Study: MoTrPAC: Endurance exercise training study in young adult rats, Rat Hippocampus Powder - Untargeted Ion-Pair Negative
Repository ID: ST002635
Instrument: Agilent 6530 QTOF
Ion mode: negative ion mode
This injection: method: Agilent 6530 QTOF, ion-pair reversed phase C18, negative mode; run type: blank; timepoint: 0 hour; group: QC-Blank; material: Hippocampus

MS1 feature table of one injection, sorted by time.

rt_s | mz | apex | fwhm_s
40 | 616.923 | 1.6e3 | 46
40 | 492.938 | 1.2e3 | 9
40 | 560.949 | 1.1e3 | 15
40 | 494.943 | 8.0e2 | 9
40 | 581.988 | 7.0e2 | 17
40 | 682.923 | 6.8e2 | 10
40 | 790.878 | 6.8e2 | 20
41 | 600.956 | 1.3e3 | 15
41 | 450.921 | 1.1e3 | 16
41 | 710.891 | 8.4e2 | 16
41 | 442.967 | 7.8e2 | 28
41 | 704.974 | 7.5e2 | 16
41 | 712.872 | 7.3e2 | 10
41 | 800.925 | 6.9e2 | 11
42 | 616.932 | 1.3e3 | 10
42 | 621.000 | 1.0e3 | 22
43 | 714.955 | 1.3e3 | 15
43 | 368.919 | 1.3e3 | 22
43 | 618.915 | 1.2e3 | 4
43 | 458.964 | 8.7e2 | 9
43 | 469.027 | 8.6e2 | 11
43 | 774.913 | 7.7e2 | 10
43 | 548.888 | 7.3e2 | 14
44 | 545.010 | 1.1e3 | 35
44 | 622.968 | 1.0e3 | 13
44 | 452.912 | 9.8e2 | 20
44 | 432.954 | 7.7e2 | 22
44 | 376.924 | 7.0e2 | 10
44 | 394.963 | 6.9e2 | 15
45 | 552.884 | 1.7e3 | 39
45 | 484.971 | 9.1e2 | 25
45 | 620.908 | 7.7e2 | 7
46 | 176.989 | 1.1e3 | 27
46 | 794.882 | 9.0e2 | 7
46 | 634.930 | 7.7e2 | 12
47 | 436.946 | 1.2e3 | 19
47 | 612.911 | 1.0e3 | 10
47 | 216.855 | 1.0e3 | 9
47 | 654.915 | 7.8e2 | 5
47 | 374.925 | 7.3e2 | 10
48 | 734.917 | 1.2e3 | 37
48 | 774.930 | 1.1e3 | 11
48 | 578.926 | 9.6e2 | 10
48 | 718.915 | 8.2e2 | 7
48 | 542.942 | 7.8e2 | 11
48 | 700.922 | 7.0e2 | 8
49 | 632.954 | 1.3e3 | 29
49 | 732.923 | 1.1e3 | 9
49 | 626.874 | 9.6e2 | 24
49 | 512.930 | 9.5e2 | 19
49 | 400.976 | 9.0e2 | 15
49 | 530.909 | 7.9e2 | 7
50 | 758.937 | 8.8e2 | 9
51 | 540.928 | 9.7e2 | 16
51 | 756.945 | 8.7e2 | 21
51 | 965.998 | 7.0e2 | 7
51 | 644.986 | 6.9e2 | 8
51 | 517.962 | 6.9e2 | 8
52 | 612.900 | 9.8e2 | 11
52 | 458.967 | 7.5e2 | 7
53 | 536.916 | 1.2e3 | 38
53 | 614.912 | 9.2e2 | 8
53 | 796.956 | 9.0e2 | 17
53 | 722.949 | 8.6e2 | 8
53 | 660.919 | 8.1e2 | 14
53 | 368.154 | 7.2e2 | 13
54 | 158.939 | 1.5e3 | 19
54 | 600.950 | 1.4e3 | 13
54 | 410.939 | 1.1e3 | 11
54 | 710.877 | 9.3e2 | 6
54 | 530.898 | 8.5e2 | 6
54 | 100.933 | 7.9e2 | 7
54 | 454.910 | 7.1e2 | 8
55 | 558.963 | 1.8e3 | 22
55 | 476.964 | 1.5e3 | 7
55 | 574.953 | 1.5e3 | 23
55 | 674.943 | 1.4e3 | 43
55 | 618.918 | 1.2e3 | 10
55 | 660.937 | 7.6e2 | 8
56 | 594.934 | 1.3e3 | 29
56 | 628.874 | 9.1e2 | 20
57 | 544.870 | 7.6e2 | 8
57 | 670.864 | 7.4e2 | 12
57 | 599.960 | 7.2e2 | 9
58 | 694.912 | 9.5e2 | 5
59 | 216.854 | 1.4e3 | 11
59 | 774.907 | 8.1e2 | 7
62 | 642.969 | 1.9e3 | 8
62 | 907.989 | 1.8e3 | 6
62 | 447.020 | 1.7e3 | 5
62 | 478.970 | 1.6e3 | 7
64 | 1177.995 | 1.8e3 | 4
65 | 1005.997 | 2.0e3 | 5
65 | 909.012 | 1.9e3 | 4
65 | 1000.982 | 1.9e3 | 7
69 | 474.968 | 1.9e3 | 5
69 | 434.953 | 1.8e3 | 5
69 | 518.950 | 1.6e3 | 5
69 | 574.951 | 1.5e3 | 4
69 | 674.938 | 1.2e3 | 4
